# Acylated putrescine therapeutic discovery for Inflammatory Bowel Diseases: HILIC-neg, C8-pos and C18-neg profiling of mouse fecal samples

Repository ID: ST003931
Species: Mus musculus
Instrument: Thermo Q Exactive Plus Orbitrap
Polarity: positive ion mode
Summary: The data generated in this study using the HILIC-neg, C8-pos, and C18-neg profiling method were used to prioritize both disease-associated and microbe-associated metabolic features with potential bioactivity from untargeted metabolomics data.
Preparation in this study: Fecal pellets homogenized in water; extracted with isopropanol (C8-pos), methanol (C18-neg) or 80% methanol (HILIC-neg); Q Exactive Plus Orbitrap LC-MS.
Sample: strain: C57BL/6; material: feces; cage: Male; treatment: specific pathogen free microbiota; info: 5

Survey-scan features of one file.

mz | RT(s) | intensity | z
678.601 | 558 | 3.6e6 | 1
618.515 | 559 | 5.6e6 | -
656.619 | 559 | 5.3e6 | 1
612.557 | 560 | 1.6e7 | 1
617.512 | 560 | 1.4e7 | -
626.572 | 560 | 2.6e6 | 1
854.669 | 560 | 2.3e6 | 1
832.688 | 560 | 2.7e6 | 1
580.546 | 561 | 2.5e6 | 1
682.635 | 562 | 5.2e6 | 1
704.617 | 562 | 5.1e6 | 1
568.567 | 563 | 2.1e6 | 1
643.527 | 567 | 2.0e7 | 1
638.572 | 567 | 1.9e7 | 1
652.588 | 567 | 2.6e6 | 1
659.501 | 567 | 2.0e6 | 1
640.624 | 569 | 2.5e6 | 1
662.606 | 569 | 1.8e6 | 1
670.634 | 570 | 3.2e6 | 1
692.616 | 570 | 2.8e6 | -
684.203 | 570 | 4.9e6 | 1
869.688 | 572 | 2.0e6 | 1
847.706 | 572 | 1.7e6 | 1
868.685 | 573 | 3.7e6 | -
846.703 | 573 | 3.0e6 | -
669.543 | 573 | 2.0e6 | 1
579.535 | 575 | 3.2e6 | 1
682.634 | 575 | 1.7e6 | 1
619.527 | 576 | 7.3e6 | 1
614.572 | 576 | 5.0e6 | 1
313.274 | 578 | 1.9e6 | -
601.517 | 579 | 2.7e6 | 1
684.650 | 583 | 7.3e6 | 1
706.632 | 583 | 6.3e6 | 1
645.543 | 584 | 2.8e6 | 1
640.588 | 584 | 2.1e6 | 1
626.591 | 587 | 2.6e6 | 1
668.655 | 593 | 4.1e6 | 1
690.637 | 593 | 3.5e6 | 1
508.509 | 595 | 1.7e6 | 1
647.459 | 597 | 1.6e7 | 1
647.559 | 600 | 3.6e6 | 1
642.604 | 600 | 2.6e6 | 1
758.222 | 605 | 3.1e6 | 1
837.658 | 612 | 2.5e6 | 1
567.456 | 612 | 1.6e6 | 1
548.540 | 614 | 2.3e6 | 1
650.644 | 617 | 5.5e6 | 1
672.626 | 617 | 2.1e6 | 1
648.608 | 619 | 7.8e6 | 1
653.563 | 619 | 4.8e6 | 1
744.593 | 619 | 2.7e6 | 1
562.535 | 627 | 8.5e6 | 1
545.508 | 628 | 2.3e6 | 1
814.671 | 628 | 5.2e6 | 1
819.626 | 628 | 4.6e6 | 1
802.726 | 636 | 4.0e6 | 1
780.744 | 636 | 3.0e6 | 1
680.692 | 638 | 2.1e6 | 1
1036.780 | 638 | 2.0e6 | -
816.742 | 644 | 6.1e6 | 1
794.760 | 644 | 4.8e6 | 1
812.656 | 646 | 3.9e6 | 1
817.611 | 646 | 3.4e6 | 1
817.610 | 661 | 2.4e7 | 1
826.670 | 661 | 9.2e6 | 1
833.583 | 661 | 2.3e6 | 1
716.670 | 661 | 2.3e6 | 1
841.610 | 661 | 1.7e6 | 1
836.655 | 661 | 1.6e6 | 1
812.655 | 661 | 6.5e7 | 1
795.629 | 661 | 1.3e7 | 1
815.664 | 661 | 2.4e6 | 1
892.739 | 662 | 2.2e6 | 1
360.324 | 672 | 2.8e6 | 1
899.710 | 675 | 1.0e7 | 1
915.683 | 675 | 1.7e6 | 1
894.755 | 676 | 2.0e7 | 1
908.770 | 676 | 2.1e6 | 1
870.755 | 684 | 1.2e7 | 1
875.710 | 684 | 7.0e6 | 1
766.650 | 685 | 4.2e6 | 1
771.605 | 685 | 2.5e6 | 1
896.770 | 688 | 9.1e7 | 1
901.725 | 688 | 2.4e7 | 1
917.698 | 688 | 3.0e6 | -
910.785 | 689 | 6.9e6 | 1
918.702 | 689 | 1.9e6 | 1
846.754 | 692 | 1.7e6 | 1
682.650 | 693 | 3.3e6 | 1
687.605 | 693 | 1.9e6 | 1
877.725 | 696 | 2.0e7 | 1
893.698 | 696 | 2.5e6 | 1
886.785 | 696 | 5.5e6 | -
875.779 | 696 | 2.9e6 | 1
872.770 | 697 | 7.3e7 | 1
880.716 | 697 | 7.9e6 | 1
879.731 | 697 | 4.0e6 | -
887.788 | 697 | 3.5e6 | 1
885.672 | 698 | 2.1e6 | 1
